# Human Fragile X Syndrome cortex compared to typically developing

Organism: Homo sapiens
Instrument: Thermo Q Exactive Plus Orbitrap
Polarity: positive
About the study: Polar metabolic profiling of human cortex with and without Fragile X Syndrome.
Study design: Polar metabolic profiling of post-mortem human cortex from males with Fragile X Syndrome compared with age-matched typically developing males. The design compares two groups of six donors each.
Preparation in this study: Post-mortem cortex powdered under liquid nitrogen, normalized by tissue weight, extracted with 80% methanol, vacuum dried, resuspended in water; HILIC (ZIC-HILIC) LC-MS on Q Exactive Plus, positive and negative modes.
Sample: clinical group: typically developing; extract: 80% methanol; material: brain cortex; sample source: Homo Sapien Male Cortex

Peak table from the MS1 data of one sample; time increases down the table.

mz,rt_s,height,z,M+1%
144.081,362,5.8e5,-,-
184.181,362,4.3e5,-,-
189.087,362,3.3e5,-,-
70.066,362,2.0e5,-,-
91.432,362,2.0e5,-,-
128.071,362,1.6e5,-,-
385.255,362,1.3e5,-,-
188.176,362,1.2e5,-,-
144.138,362,8.9e4,-,-
93.212,362,8.7e4,-,-
232.170,362,6.2e4,-,-
183.074,363,8.9e4,-,-
172.060,363,8.8e4,-,-
157.097,363,8.5e4,-,-
273.051,363,8.0e4,-,-
187.071,363,7.7e4,-,-
115.055,363,7.4e4,-,-
322.187,363,6.2e4,-,-
168.077,363,6.0e4,-,-
178.086,365,2.0e5,-,-
223.069,365,1.9e5,-,-
383.094,365,1.8e5,-,-
174.112,365,1.7e5,-,-
349.148,365,8.5e4,-,-
82.066,365,7.5e4,-,-
211.069,365,7.2e4,-,-
161.092,366,4.2e5,-,-
192.087,366,2.1e5,-,-
357.249,366,1.8e5,-,-
205.089,366,9.5e4,-,-
215.048,366,7.8e4,-,-
147.169,366,5.0e4,-,-
177.041,368,4.1e5,-,-
156.065,368,3.2e5,-,-
148.060,368,1.9e5,-,-
327.166,368,1.7e5,-,-
294.181,368,1.3e5,-,-
150.027,368,1.0e5,-,-
73.029,368,7.4e4,-,-
110.060,368,6.9e4,-,-
286.238,368,6.5e4,-,-
202.084,368,6.1e4,-,-
102.038,368,5.5e4,-,-
178.033,369,2.7e5,-,-
159.030,369,1.8e5,-,-
183.186,369,1.3e5,-,-
160.023,369,1.3e5,-,-
172.112,369,1.1e5,-,-
94.066,369,1.0e5,-,-
137.107,369,8.8e4,-,-
179.049,369,8.4e4,-,-
406.170,369,7.4e4,-,-
115.087,369,6.9e4,-,-
120.102,369,6.6e4,-,-
168.102,369,6.1e4,-,-
95.086,369,5.9e4,-,-
159.157,369,5.7e4,-,-
156.150,369,5.4e4,-,-
237.087,369,5.2e4,-,-
115.123,371,5.3e5,-,-
246.108,371,3.0e5,-,-
100.051,371,2.0e5,-,-
136.043,371,2.0e5,-,-
925.861,371,1.8e5,-,-
284.160,371,1.5e5,-,-
288.228,371,1.2e5,-,-
125.107,371,1.1e5,-,-
199.063,371,7.6e4,-,-
227.064,371,5.6e4,-,-
123.081,371,4.1e4,-,-
129.102,372,2.3e5,-,-
284.197,372,1.4e5,-,-
956.921,372,1.2e5,-,-
307.165,372,9.9e4,-,-
75.027,372,6.7e4,-,-
174.076,372,5.4e4,-,-
143.082,372,5.1e4,-,-
257.113,373,4.9e5,-,-
144.066,373,3.0e5,-,-
244.092,373,2.4e5,-,-
168.066,373,2.0e5,-,-
150.077,373,1.6e5,-,-
205.118,373,1.5e5,-,-
120.066,373,1.4e5,-,-
173.042,373,1.0e5,-,-
114.055,373,1.0e5,-,-
194.102,373,9.5e4,-,-
192.050,373,6.0e4,-,-
127.087,373,5.5e4,-,-
139.050,375,5.5e5,-,-
222.097,375,4.5e5,-,-
204.134,375,3.7e5,-,-
185.165,375,2.3e5,-,-
283.123,375,1.8e5,-,-
314.171,375,1.6e5,-,-
106.050,375,1.3e5,-,-
205.082,375,1.2e5,-,-
267.155,375,9.5e4,-,-
284.961,375,6.2e4,-,-
308.091,375,5.7e4,-,-
